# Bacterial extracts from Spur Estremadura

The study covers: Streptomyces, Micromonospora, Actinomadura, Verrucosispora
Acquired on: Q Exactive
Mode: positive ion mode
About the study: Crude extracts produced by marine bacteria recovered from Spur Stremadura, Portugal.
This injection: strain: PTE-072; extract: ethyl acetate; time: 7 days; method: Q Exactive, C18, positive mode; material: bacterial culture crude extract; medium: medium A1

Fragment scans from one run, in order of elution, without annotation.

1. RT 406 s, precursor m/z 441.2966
[424.2117,100] / [441.2974,59] / [234.0396,19] / [191.1795,10] / [198.1277,8] / [342.1341,7] / [256.1330,4] / [95.0860,4] / [315.1558,3] / [109.1013,3] / [89.0603,3] / [232.0233,2] / [305.1768,2] / [137.1324,2] / [305.1481,2] / [133.0860,2] / [395.2113,2] / [288.0867,2] / [135.1169,2] / [206.0441,2] / [121.1016,2] / [396.2159,2] / [314.1359,1] / [123.1172,1] / [378.2072,1] / [363.1844,1] / [107.0862,1] / [286.0705,1] / [183.8051,1] / [85.1021,1] / [81.0705,1]

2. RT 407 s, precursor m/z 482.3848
[441.2972,100] / [209.1536,52] / [265.1798,16] / [419.3154,15] / [315.1567,6] / [295.2272,5] / [237.1488,5] / [237.1848,5] / [437.3268,4] / [327.2892,3] / [401.3051,2] / [97.1016,2] / [341.3056,2] / [255.1593,2] / [125.0960,2] / [95.0858,1] / [225.1470,1] / [305.1704,1] / [277.2157,1]

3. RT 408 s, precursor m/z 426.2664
[211.1691,100] / [216.1017,55] / [366.2424,4] / [234.0395,4] / [171.0802,3] / [95.0859,2] / [398.2321,2] / [109.0651,2] / [81.0704,2] / [408.2538,2] / [109.1014,2] / [111.0807,1] / [201.0785,1] / [123.0807,1] / [188.1068,1] / [113.0599,1] / [160.1120,1] / [83.0861,1]

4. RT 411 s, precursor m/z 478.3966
[149.0234,100] / [85.1019,23] / [209.1530,13] / [163.0753,13] / [141.1276,10] / [80.9483,9] / [305.1682,9] / [305.1391,8] / [90.9771,8] / [305.1965,7] / [225.1482,5] / [305.1043,5] / [141.1631,5] / [420.1696,4] / [102.1285,4] / [141.0480,3]

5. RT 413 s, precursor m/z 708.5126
[495.2661,100] / [607.3909,54] / [663.4553,49] / [551.3278,46] / [439.2031,42] / [383.1398,26] / [327.0775,13] / [663.3550,4] / [351.7872,4] / [287.7802,3] / [614.0098,3] / [147.9261,3]

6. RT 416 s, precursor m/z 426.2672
[211.1692,100] / [216.1019,34] / [366.2416,6] / [234.0394,4] / [171.0799,3] / [109.0650,3] / [95.0859,2] / [109.1015,2] / [408.2536,2] / [81.0705,2] / [111.0804,2] / [381.2632,1] / [123.0809,1] / [355.2613,1] / [398.2320,1] / [198.0915,1] / [85.0651,1] / [135.1168,1] / [83.0863,1]

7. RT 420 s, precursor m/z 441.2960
[424.2115,100] / [441.2971,77] / [226.1886,63] / [225.1847,61] / [216.1018,21] / [217.1052,20] / [396.2172,18] / [234.0408,12] / [191.1801,11] / [381.2624,10] / [342.1351,8] / [315.1575,5] / [95.0861,5] / [423.2728,5] / [206.0442,4] / [90.9773,4] / [232.0242,4] / [109.1019,3] / [170.0199,3] / [223.9368,3]

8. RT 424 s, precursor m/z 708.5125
[495.2654,100] / [607.3906,58] / [551.3281,55] / [663.4522,54] / [439.2032,52] / [383.1404,25] / [327.0778,10] / [215.1179,4] / [632.4087,2] / [442.3198,2] / [91.9194,1]

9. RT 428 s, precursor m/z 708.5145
[495.2659,100] / [607.3922,63] / [439.2029,61] / [663.4540,54] / [551.3281,53] / [215.1178,44] / [383.1403,25] / [327.0780,10] / [511.5197,3] / [82.8901,3]

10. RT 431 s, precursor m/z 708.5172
[495.2651,100] / [607.3925,58] / [439.2021,55] / [551.3277,48] / [663.4532,43] / [215.1179,41] / [383.1390,28] / [305.1303,10] / [305.1590,9] / [327.0778,8] / [305.0977,6] / [393.9745,5] / [607.3154,5] / [632.4323,4] / [377.6792,4] / [495.3329,3]

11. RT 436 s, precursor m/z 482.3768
[441.2974,100] / [149.0233,12] / [150.0265,11] / [85.1018,5] / [315.1572,4] / [151.0287,4] / [227.1278,4] / [293.2111,3] / [83.0860,3] / [228.1310,2] / [237.1843,2] / [295.1837,2] / [89.0605,2] / [363.2507,2] / [223.1697,1] / [126.0216,1] / [362.9339,1] / [318.8226,1] / [95.9329,1]

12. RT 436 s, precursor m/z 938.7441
[149.0233,100] / [167.0338,25] / [85.1017,10] / [307.1904,6] / [141.1639,4] / [447.3485,4] / [99.1172,2]

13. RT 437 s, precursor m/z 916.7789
[149.0233,100] / [470.3324,60] / [469.3287,52] / [167.0336,30] / [85.1017,21] / [329.1721,12] / [155.0701,8] / [307.1902,6] / [281.2111,6] / [189.0156,5] / [127.1483,4] / [425.3607,4] / [141.1640,3] / [447.3467,3] / [171.0052,3] / [99.1174,3] / [81.0705,3] / [330.1738,3] / [662.8015,2] / [715.6210,2] / [409.0494,2] / [366.3043,2] / [433.8938,2] / [523.3204,2] / [154.1999,2] / [146.0351,2] / [123.9003,2] / [275.1589,2]

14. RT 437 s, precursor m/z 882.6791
[149.0233,100] / [167.0340,21] / [85.1017,18] / [127.1118,7] / [305.1647,3] / [127.1480,3] / [305.1366,3] / [307.1904,3] / [457.2902,3] / [99.1171,2] / [419.3137,2] / [141.1274,2] / [691.3187,2] / [760.3632,2] / [293.1755,2] / [347.3550,1] / [97.9097,1]

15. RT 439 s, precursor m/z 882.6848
[149.0233,100] / [85.1017,21] / [167.0342,18] / [305.1646,3] / [307.1901,3] / [305.1368,3] / [141.1638,2] / [305.1923,2] / [141.1272,2] / [293.1725,2] / [127.1118,2] / [275.1632,2] / [127.1483,2] / [770.6531,2] / [850.2052,2] / [511.3214,1] / [341.2034,1] / [457.2935,1] / [529.3434,1] / [189.8117,1]

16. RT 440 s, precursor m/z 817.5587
[469.3284,100] / [371.2188,54] / [329.1718,13] / [189.0158,6] / [171.0051,3] / [510.3550,2]

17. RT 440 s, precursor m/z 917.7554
[149.0233,100] / [470.3318,74] / [469.3286,49] / [471.3361,46] / [167.0338,25] / [85.1015,22] / [150.0267,12] / [155.0700,11] / [329.1717,9] / [330.1773,8] / [305.1559,7] / [189.0160,7] / [307.1889,7] / [168.0372,7] / [448.3516,6] / [305.1838,6] / [281.2116,5] / [674.7777,4] / [305.1283,3] / [441.7130,3] / [655.7970,3] / [141.1626,3] / [207.7986,3] / [113.0381,3] / [343.7352,3] / [262.7546,3] / [197.2038,3]

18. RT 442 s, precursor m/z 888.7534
[149.0233,100] / [85.1017,31] / [155.0702,25] / [167.0340,25] / [281.2108,12] / [469.3285,11] / [441.2984,11] / [470.3329,10] / [442.2987,9] / [81.0704,5] / [127.1482,5] / [307.1910,4] / [305.1324,3] / [127.0756,3] / [305.1882,3] / [305.1603,3] / [109.0648,3] / [329.1750,3] / [141.1633,2] / [305.1000,2] / [425.3594,2] / [496.3355,2] / [99.1177,2] / [610.6492,2] / [397.7898,2] / [94.0395,2] / [455.5158,2] / [225.1107,2] / [151.0769,1]

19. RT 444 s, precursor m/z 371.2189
[371.2185,100] / [294.0538,13] / [239.0383,7] / [249.9119,7] / [129.1057,6] / [300.1211,6]

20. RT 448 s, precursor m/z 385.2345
[385.2339,100] / [339.3447,32] / [80.9484,18] / [97.1013,8] / [377.4296,6] / [332.3642,6] / [166.0638,6] / [126.9304,5] / [95.8814,5]

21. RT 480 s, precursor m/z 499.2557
[441.2978,100] / [80.9485,93] / [226.9513,21] / [90.9770,18] / [158.9643,14] / [82.9455,9] / [439.2854,8] / [482.2883,5] / [315.1556,4] / [82.9502,3]

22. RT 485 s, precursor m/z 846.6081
[442.3009,100] / [441.2970,89] / [427.2813,86] / [428.2850,78] / [315.1561,7] / [316.1577,4] / [833.3470,2] / [417.4428,2] / [260.7725,2] / [428.3276,2]

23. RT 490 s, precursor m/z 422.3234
[150.0267,100] / [151.0283,90] / [149.0234,87] / [85.1018,85] / [86.1050,51] / [152.0311,33] / [87.1082,9] / [169.0386,9] / [168.0374,7] / [167.0340,5] / [127.1482,5] / [128.1517,4] / [170.0417,3] / [129.1548,2] / [295.1802,2] / [296.1826,2]

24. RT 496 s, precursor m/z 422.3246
[150.0266,100] / [151.0282,90] / [149.0233,84] / [85.1017,70] / [86.1050,41] / [152.0309,31] / [87.1081,7] / [169.0384,5] / [127.1480,3] / [168.0370,3] / [128.1514,3] / [167.0337,3] / [170.0419,2] / [295.1805,1] / [129.1550,1]

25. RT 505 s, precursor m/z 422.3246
[150.0267,100] / [151.0283,94] / [149.0233,81] / [85.1017,36] / [152.0310,31] / [86.1050,22] / [87.1084,5] / [169.0386,2] / [127.1483,2] / [168.0370,2] / [167.0341,2] / [128.1515,2] / [121.0287,1] / [170.0427,1]
